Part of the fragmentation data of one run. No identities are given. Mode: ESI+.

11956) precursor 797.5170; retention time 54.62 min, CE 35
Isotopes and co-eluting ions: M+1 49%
519.3228 = 100
520.2994 = 24
521.2830 = 1

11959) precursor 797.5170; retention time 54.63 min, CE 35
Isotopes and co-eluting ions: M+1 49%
519.3079 = 100
520.2834 = 33

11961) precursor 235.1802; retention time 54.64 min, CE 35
86.0388 = 100
87.1404 = 5

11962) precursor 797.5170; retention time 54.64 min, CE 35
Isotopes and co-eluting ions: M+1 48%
519.2781 = 100
520.3005 = 22

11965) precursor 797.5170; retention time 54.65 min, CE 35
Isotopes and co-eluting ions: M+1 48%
519.3674 = 100
520.2891 = 32

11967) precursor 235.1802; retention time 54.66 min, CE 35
86.0419 = 100
87.1548 = 5

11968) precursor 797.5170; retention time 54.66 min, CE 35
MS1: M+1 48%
519.3333 = 100
520.3755 = 23
521.4055 = 1

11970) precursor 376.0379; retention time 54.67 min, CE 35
307.9781 = 100
308.9289 = 6

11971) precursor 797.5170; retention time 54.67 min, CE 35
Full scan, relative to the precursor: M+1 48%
519.3257 = 100
520.3194 = 34

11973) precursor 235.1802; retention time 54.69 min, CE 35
86.0488 = 100
87.1713 = 5

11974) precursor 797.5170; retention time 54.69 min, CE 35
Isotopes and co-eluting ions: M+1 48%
335.3754 = 1
519.3564 = 100
520.3383 = 25
521.4545 = 1

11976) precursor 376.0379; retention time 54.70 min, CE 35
307.9929 = 100
309.0185 = 5

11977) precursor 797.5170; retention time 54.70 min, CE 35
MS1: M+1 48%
519.3737 = 100
520.3380 = 30

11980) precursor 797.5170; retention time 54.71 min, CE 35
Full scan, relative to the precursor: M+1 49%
519.3099 = 100
520.3336 = 23
521.3226 = 1

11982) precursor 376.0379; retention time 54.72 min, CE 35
307.9347 = 100
308.9862 = 7

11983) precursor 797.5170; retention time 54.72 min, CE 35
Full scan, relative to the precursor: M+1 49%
519.3219 = 100
520.2920 = 27

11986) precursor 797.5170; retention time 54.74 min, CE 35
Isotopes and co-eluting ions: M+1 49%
519.2634 = 100
520.3190 = 26

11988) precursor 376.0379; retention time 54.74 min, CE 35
307.9430 = 100
308.9323 = 7

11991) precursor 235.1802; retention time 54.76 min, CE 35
86.0408 = 100
87.1095 = 5

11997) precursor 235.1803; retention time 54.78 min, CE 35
86.0376 = 100
87.1293 = 5

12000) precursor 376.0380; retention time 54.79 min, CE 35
307.9829 = 100
309.0223 = 7

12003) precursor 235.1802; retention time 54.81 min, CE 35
86.0455 = 100
87.1504 = 5

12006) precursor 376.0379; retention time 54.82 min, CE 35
307.9425 = 100
309.0224 = 6

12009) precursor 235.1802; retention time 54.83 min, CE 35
86.0666 = 100
87.0576 = 5

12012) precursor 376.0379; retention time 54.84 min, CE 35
307.9482 = 100
309.0588 = 9

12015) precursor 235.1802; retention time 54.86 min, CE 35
86.0287 = 100
87.0141 = 4

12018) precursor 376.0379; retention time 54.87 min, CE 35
307.9792 = 100
308.9807 = 8

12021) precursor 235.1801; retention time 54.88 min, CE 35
86.0125 = 100
87.0649 = 6

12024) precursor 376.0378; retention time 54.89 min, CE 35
307.9879 = 100
309.0050 = 7

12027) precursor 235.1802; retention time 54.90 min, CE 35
86.0234 = 100
87.1176 = 5

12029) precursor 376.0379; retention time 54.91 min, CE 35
307.9377 = 100
308.9977 = 5

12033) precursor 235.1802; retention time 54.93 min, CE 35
86.0632 = 100
87.0288 = 6

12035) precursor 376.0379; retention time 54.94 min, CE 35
307.9931 = 100
308.9813 = 6

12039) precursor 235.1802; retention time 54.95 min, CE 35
86.0353 = 100
87.1259 = 5

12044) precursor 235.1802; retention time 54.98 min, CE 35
86.0599 = 100
87.0314 = 5

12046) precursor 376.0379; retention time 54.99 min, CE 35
307.9653 = 100
308.9866 = 7

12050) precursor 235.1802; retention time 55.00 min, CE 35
86.0490 = 100
87.1278 = 5

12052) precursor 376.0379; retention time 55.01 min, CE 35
307.9828 = 100
308.9911 = 6

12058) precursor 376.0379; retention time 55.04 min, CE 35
307.9595 = 100
308.9465 = 7

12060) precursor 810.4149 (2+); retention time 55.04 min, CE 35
308.2131 = 2
666.0203 = 14
671.5776 = 3
679.9688 = 56
722.5447 = 12
727.8322 = 4
736.5108 = 100
787.8049 = 14
788.5048 = 5
793.1274 = 9
801.6367 = 8
994.3464 = 6
1065.4951 = 11
1066.5276 = 3
1164.5332 = 20
1165.5103 = 7
1221.4724 = 10
1222.5399 = 3

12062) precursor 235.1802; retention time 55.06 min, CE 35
86.0385 = 100
87.1341 = 5

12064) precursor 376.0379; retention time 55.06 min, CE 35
307.9777 = 100
308.9782 = 7

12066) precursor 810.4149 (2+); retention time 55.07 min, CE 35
308.2018 = 4
665.9752 = 16
679.2809 = 4
680.0013 = 52
722.5508 = 20
727.7480 = 5
736.4600 = 100
788.0657 = 18
793.2336 = 8
801.3233 = 4
802.0330 = 5
994.3166 = 6
1065.4257 = 13
1066.3938 = 3
1164.5195 = 23
1165.6195 = 7
1221.5183 = 12
1222.5203 = 3

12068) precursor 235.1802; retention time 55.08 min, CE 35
86.0341 = 100
87.1304 = 5

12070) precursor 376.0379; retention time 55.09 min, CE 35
307.9821 = 100
308.9839 = 7

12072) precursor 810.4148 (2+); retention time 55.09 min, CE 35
308.2428 = 2
666.1242 = 15
680.0262 = 48
722.6546 = 12
727.8885 = 2
736.6299 = 100
788.2453 = 15
792.7849 = 2
793.5997 = 9
801.6904 = 3
994.3992 = 5
995.4372 = 3
1065.3273 = 7
1066.4186 = 5
1164.4846 = 17
1165.5774 = 12
1221.5328 = 8
1222.5468 = 5

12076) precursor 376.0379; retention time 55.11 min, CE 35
308.0059 = 100
309.1140 = 7

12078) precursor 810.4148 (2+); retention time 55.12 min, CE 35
308.2576 = 3
666.0104 = 18
671.1808 = 4
679.9763 = 54
722.5984 = 13
728.1299 = 4
736.5190 = 100
788.0657 = 18
792.7563 = 3
793.6052 = 6
802.0234 = 3
994.4511 = 5
1065.5006 = 10
1066.4719 = 3
1164.5292 = 24
1165.5835 = 9
1221.5659 = 10
1222.6122 = 5

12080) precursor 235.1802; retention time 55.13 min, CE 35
86.0364 = 100
87.1278 = 6

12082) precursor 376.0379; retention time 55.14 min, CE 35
307.9839 = 100
309.0135 = 6

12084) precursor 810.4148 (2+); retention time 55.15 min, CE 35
308.2178 = 4
666.0177 = 16
679.3141 = 5
679.9807 = 65
722.6198 = 18
727.4118 = 3
736.4977 = 100
787.8773 = 16
788.5817 = 6
793.1774 = 10
801.7302 = 7
994.3755 = 6
1065.4631 = 11
1066.3994 = 3
1164.5308 = 26
1165.6130 = 9
1221.5203 = 11
1222.5476 = 6

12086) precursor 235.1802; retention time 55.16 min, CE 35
86.0039 = 100
87.0485 = 5

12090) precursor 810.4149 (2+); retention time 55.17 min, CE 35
308.2759 = 3
666.1207 = 14
679.9444 = 50
722.3511 = 12
723.1400 = 3
728.0233 = 3
736.4796 = 100
787.8474 = 11
788.5859 = 5
793.2305 = 9
801.6407 = 9
994.4239 = 4
1065.4335 = 11
1066.3918 = 3
1164.5170 = 21
1165.5507 = 7
1221.5176 = 11
1222.6272 = 3

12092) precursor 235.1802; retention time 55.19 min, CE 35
86.0398 = 100
87.1186 = 4

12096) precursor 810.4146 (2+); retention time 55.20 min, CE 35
308.1381 = 3
456.1766 = 3
666.0518 = 19
679.7650 = 43
680.4158 = 17
722.5944 = 16
727.6833 = 6
736.4504 = 100
788.0450 = 19
793.0731 = 11
801.7093 = 6
994.4058 = 5
1065.4697 = 11
1066.4983 = 3
1164.5192 = 26
1165.4838 = 9
1221.5120 = 10
1222.4788 = 6

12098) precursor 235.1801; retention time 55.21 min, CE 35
86.0396 = 100
87.0550 = 5

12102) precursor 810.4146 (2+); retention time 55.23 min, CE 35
538.1874 = 3
665.8027 = 11
666.5227 = 4
679.7805 = 43
680.4151 = 15
722.5380 = 14
727.5162 = 5
736.4997 = 100
788.0129 = 19
792.9018 = 4
793.5576 = 6
801.7369 = 4
994.4080 = 6
1065.4934 = 12
1164.4901 = 23
1165.6375 = 8
1221.4811 = 11
1222.6620 = 5

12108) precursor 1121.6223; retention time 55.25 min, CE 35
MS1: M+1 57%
509.2237 = 4
567.2092 = 1
681.3558 = 2
843.4005 = 100
844.3567 = 1
959.5162 = 2

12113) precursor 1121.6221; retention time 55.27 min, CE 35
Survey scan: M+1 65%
509.2030 = 5
527.2216 = 1
567.3221 = 1
681.3786 = 3
843.4143 = 100
844.4130 = 37
845.4419 = 5
863.4475 = 2
948.5725 = 1
959.5530 = 2
994.5323 = 3
1037.5836 = 2
1065.5450 = 46
1095.7446 = 1
1105.6130 = 12

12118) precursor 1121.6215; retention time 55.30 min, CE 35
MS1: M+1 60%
509.1674 = 5
527.2440 = 1
567.2698 = 2
681.3392 = 3
843.4469 = 100
844.4318 = 34
845.4092 = 6
863.3948 = 2
959.5469 = 2
994.6461 = 4
1037.6381 = 3
1065.6262 = 47
1095.7164 = 1
1105.6445 = 11

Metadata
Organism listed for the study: Cucurbita maxima
MS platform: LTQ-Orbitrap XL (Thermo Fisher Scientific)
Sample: isolate: KDRI2022_SE67_CM0001; treatment: boiled; organism: Cucurbita maxima
Title: LC-MS analysis of boiled squash
